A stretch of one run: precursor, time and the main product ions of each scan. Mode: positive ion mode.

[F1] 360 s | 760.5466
184.0733=100
575.5037=55
619.5294=32
603.5363=6
758.1588=4

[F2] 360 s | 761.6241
703.5744=100
184.0730=84
576.5076=38
620.5361=22
185.0773=10
604.5350=5

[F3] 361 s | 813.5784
628.5370=100
627.5348=28
341.3050=12
342.3090=11

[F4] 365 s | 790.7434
605.5421=100
604.5384=22
369.3529=17
603.5353=16
404.3900=8
649.5187=8
184.0736=5
732.5521=4

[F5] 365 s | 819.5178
603.5300=100
184.0721=67
761.5872=60
627.5357=50
802.5674=29
763.4467=23
628.5355=19
630.5654=17
634.5978=15
337.2738=11
478.2975=11
801.6334=8
185.0774=6
732.5579=6
600.5323=6
802.5139=5
787.5280=5
341.3072=5
657.5951=5
459.2198=4
520.3328=4

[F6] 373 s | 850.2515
850.2548=100
665.5508=29
355.0682=28
732.5522=27
371.0995=20
445.1246=19
429.0899=15
815.2079=9
587.5385=8
503.1143=7
281.0527=7
184.0734=7
341.0186=7
651.5396=6
519.1389=5
732.5939=5
815.1871=4
584.3165=4
733.5608=3
266.9926=3
297.0795=2
763.4585=2
847.5551=2
512.2863=1
474.3062=1
221.0873=1

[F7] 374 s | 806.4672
184.0730=100
803.9997=18
124.9999=8
496.3384=6

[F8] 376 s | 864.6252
806.5687=100
679.5651=25
184.0728=9

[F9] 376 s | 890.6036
705.5812=100
890.5974=100
832.5815=17
792.6664=17
613.5580=8
790.6555=6

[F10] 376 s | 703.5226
577.5190=100
184.0731=86

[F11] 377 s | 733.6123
184.0726=100
185.0753=45
731.2204=12
124.9998=6

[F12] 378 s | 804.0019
184.0734=100
618.5441=58
745.4761=51
621.4816=35
782.5597=27
604.5575=22
745.5118=19
783.5611=19
621.5029=15
641.6290=12
784.5812=11
605.5791=9
604.5298=9
758.5641=9
688.6498=9
732.5307=9
605.6161=7
619.5585=7
688.6220=5
623.5715=5
623.5962=5
621.4533=5
605.5513=5
783.5863=5
185.0784=5

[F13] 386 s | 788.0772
603.5321=100
184.0728=6

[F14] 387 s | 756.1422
184.0730=100
738.5890=42
696.4686=26
738.5551=25
576.5377=24
558.5149=20
732.5617=19
738.6187=17
558.5441=15
576.5605=12
572.4791=12
262.2555=12
614.5229=10
753.5701=8
576.5063=7
550.5049=5
264.2674=5

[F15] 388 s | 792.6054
607.5569=100
606.5544=25
605.5511=18
651.5281=13

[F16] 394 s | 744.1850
602.5222=100
726.5886=74
603.5248=42
564.5343=25
546.5236=19
601.5208=10
264.2684=10

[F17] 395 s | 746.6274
184.0733=100
549.4894=60
728.5970=33
313.2747=24
567.5007=22
311.2591=20
339.2908=13
285.2435=12
566.5438=10
744.1898=9
548.5325=8
605.5443=7
584.5621=4

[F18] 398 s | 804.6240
746.5671=100
605.5494=30
619.5640=11
184.0736=10

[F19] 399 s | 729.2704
711.5914=100
548.5424=45
264.2705=37
549.5435=32
710.6116=30
710.5834=28
265.2683=19
566.5424=16
549.5663=10
567.5530=8
184.0711=8
547.5210=7
252.2694=7
711.6492=6
531.5276=5
339.2899=5
710.5494=5
548.4974=4
530.5342=4

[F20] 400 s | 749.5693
386.2779=100
385.2744=80
364.2611=48
608.5120=45
365.2648=35
731.5214=7
509.2848=7
508.2807=5

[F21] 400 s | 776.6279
718.5747=100
386.2769=98
635.5297=73
387.2814=68
385.2733=55
391.2791=49
390.2777=32
591.5370=29
392.2838=24
340.2954=18
184.0729=18
339.2907=18
758.5363=9
341.2953=9
510.2922=7
634.5306=7
480.3098=5
633.5253=5
509.2862=5
774.0724=5

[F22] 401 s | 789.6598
731.6060=100
604.5392=80
184.0731=20
603.5369=9
605.5541=6

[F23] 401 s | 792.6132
734.5707=100
184.0732=52
607.5578=47
651.5351=24
606.5565=11
605.5492=8

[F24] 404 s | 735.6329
184.0731=100
185.0755=45
733.2291=13
125.0000=8
497.3412=4

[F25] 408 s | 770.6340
752.6037=100
590.5485=37
572.5394=30
184.0724=16
262.2526=14
629.5432=12
761.5928=12
762.5931=10
760.5888=6
560.5431=5

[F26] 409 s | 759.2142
184.0731=100
735.5632=13
185.0779=12
756.5657=9
740.6062=8
741.5719=7
757.5286=7
734.5823=6
727.5605=6
756.5315=5

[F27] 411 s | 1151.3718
782.5706=100
760.5854=95
1151.3572=55
599.5027=7
761.5826=7
723.4908=7
783.5787=5
184.0752=5

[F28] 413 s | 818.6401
760.5860=100
818.6286=30
184.0733=12

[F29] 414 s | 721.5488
580.5288=100
721.5474=85
578.5230=25
579.5243=24

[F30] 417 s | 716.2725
575.5077=100
601.5259=95
339.2895=67
326.2704=44
340.3035=43
575.5424=35
340.2866=13
376.2547=12
391.2835=10
391.3030=10
57.0713=7
325.2717=4

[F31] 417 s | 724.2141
577.5111=100
364.2593=19
361.2827=15
577.5428=8

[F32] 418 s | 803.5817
803.5884=100
184.0744=17
604.5385=13
662.5610=10
603.5327=10
745.5653=10
416.3245=8
744.5574=8
786.6142=4
389.2986=4
389.2684=4
745.6199=4
415.3224=4
785.6620=3
388.2690=3
415.2827=3
413.2768=3
688.6352=2
414.3208=2
391.2835=2
219.1785=2
786.5805=2
415.3390=2
603.5650=2
417.3289=2
416.3501=2
662.5981=1
386.2496=1

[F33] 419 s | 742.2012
724.6212=100
601.5083=60
562.5662=44
601.5394=39
627.5261=31
580.5635=21
184.0700=16
603.5472=15
544.5715=12
724.5812=9
603.5583=9
278.2852=8
600.4979=7
544.5247=7
264.2719=7
627.5536=6
725.4955=6
725.5232=6
561.5499=5
339.2842=4

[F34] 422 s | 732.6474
570.5741=100
184.0734=72
552.5626=61
535.5072=41
569.5680=38
553.5180=32
551.5571=22
591.5328=22
568.5676=14
550.5557=11
313.2741=10
311.2577=6
185.0759=5
285.2997=5
285.2421=5
284.2933=5

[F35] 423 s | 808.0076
789.6407=100
627.5887=45
645.5987=13
184.0736=13
262.2513=12
749.5891=11
263.2567=8
625.5127=7
609.5792=7
749.5264=6
626.5855=6

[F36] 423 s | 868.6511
810.5984=100
683.5958=66
184.0731=8

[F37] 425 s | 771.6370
630.5495=100
629.5425=16
628.5373=14
184.0731=9

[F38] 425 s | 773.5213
755.6209=100
593.5703=70
611.5801=69
575.5577=25
610.5754=15
592.5648=15
264.2700=10
632.5573=7
265.2724=6
574.5529=6
184.0716=4

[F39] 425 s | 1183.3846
1183.3853=100
1120.3617=33
1177.7108=8
1120.6925=8
1050.1841=8
1087.3313=7
1173.2563=7
993.6463=6
1139.3722=5
887.5768=5
289.1510=5
1123.7235=5
937.1047=4
1014.5772=4
588.3149=3
1178.0479=3
614.3268=3
1123.6936=2
1177.3937=2
937.1342=2
831.0308=2
713.3894=2
402.2353=2
1173.7672=2
716.3836=2
1121.0220=2
994.1587=1
803.4346=1

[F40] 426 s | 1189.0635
1183.3855=100
1120.3627=31
1183.7179=28
1189.0618=13
1087.3401=10
1120.6919=9
1173.2567=8
1123.7251=5
1139.3741=5
289.1515=5
1177.7145=5
1184.0541=5

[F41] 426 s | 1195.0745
1183.7196=100
1120.6921=25
1184.0524=14
1189.3984=14
1178.0482=6
1183.3798=6
1087.6827=5
1195.0847=5

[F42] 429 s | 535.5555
265.2719=100
264.2689=94
517.5181=26
283.2837=16
282.2792=13
505.5184=8
252.2681=8
253.2716=8

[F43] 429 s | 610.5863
610.5880=100
592.5670=32
59.0627=13
575.4969=12
264.2692=12
574.5552=10
338.2776=5
312.2623=4
562.5569=3
339.2798=3
311.2566=3
593.4955=3
313.2669=2
534.5184=2
252.2669=2
282.2792=2
337.2751=2

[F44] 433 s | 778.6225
389.3067=100
637.5536=65
386.2790=58
390.2789=48
387.2815=40
385.2750=32
393.2972=29
392.2928=21
394.3000=15
760.5610=9
512.3154=8
720.5921=6
636.5462=4

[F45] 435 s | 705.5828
564.5365=100
340.2922=78
341.2954=70
342.2975=36
339.2881=35
366.2658=32
365.2654=30
314.2758=22
313.2714=20
563.5353=19
367.2686=16
364.2621=16
315.2789=14
562.5272=14
391.2802=13
392.2863=13
687.5474=7
316.2805=6
280.2706=6
390.2758=5
393.2790=5
464.2993=5
312.2610=4

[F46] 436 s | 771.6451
184.0728=100
630.5538=53
185.0755=18
629.5471=4

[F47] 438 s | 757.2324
738.6258=100
739.6266=75
576.5698=48
264.2672=39
577.5768=20
558.5599=13
594.5818=12
265.2723=7
595.5819=7
282.2755=4

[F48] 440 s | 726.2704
339.2947=100
462.2946=55
585.5335=34
388.2526=33
390.2642=28
587.5480=21
307.2152=20
337.2796=19
247.2461=18
390.2963=17
388.2829=17
335.2640=16
339.2724=14

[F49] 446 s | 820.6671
762.5960=100
635.5887=42
679.5640=31
184.0723=29
802.6494=18
640.6093=16
802.6748=8
634.5856=6
633.5623=6
633.5898=4

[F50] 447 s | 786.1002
184.0729=100
768.6342=21
767.6493=6
588.5764=5
606.5837=5

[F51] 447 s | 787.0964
184.0731=100
768.6318=49
606.5833=20
769.6437=19
588.5709=17
264.2681=10
185.0763=7
607.5822=6

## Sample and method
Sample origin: Mus musculus
Material: sciatic nerve
Strain: C57BL/6
Time: 16 weeks of age
Treatment: high-fat diet
Study: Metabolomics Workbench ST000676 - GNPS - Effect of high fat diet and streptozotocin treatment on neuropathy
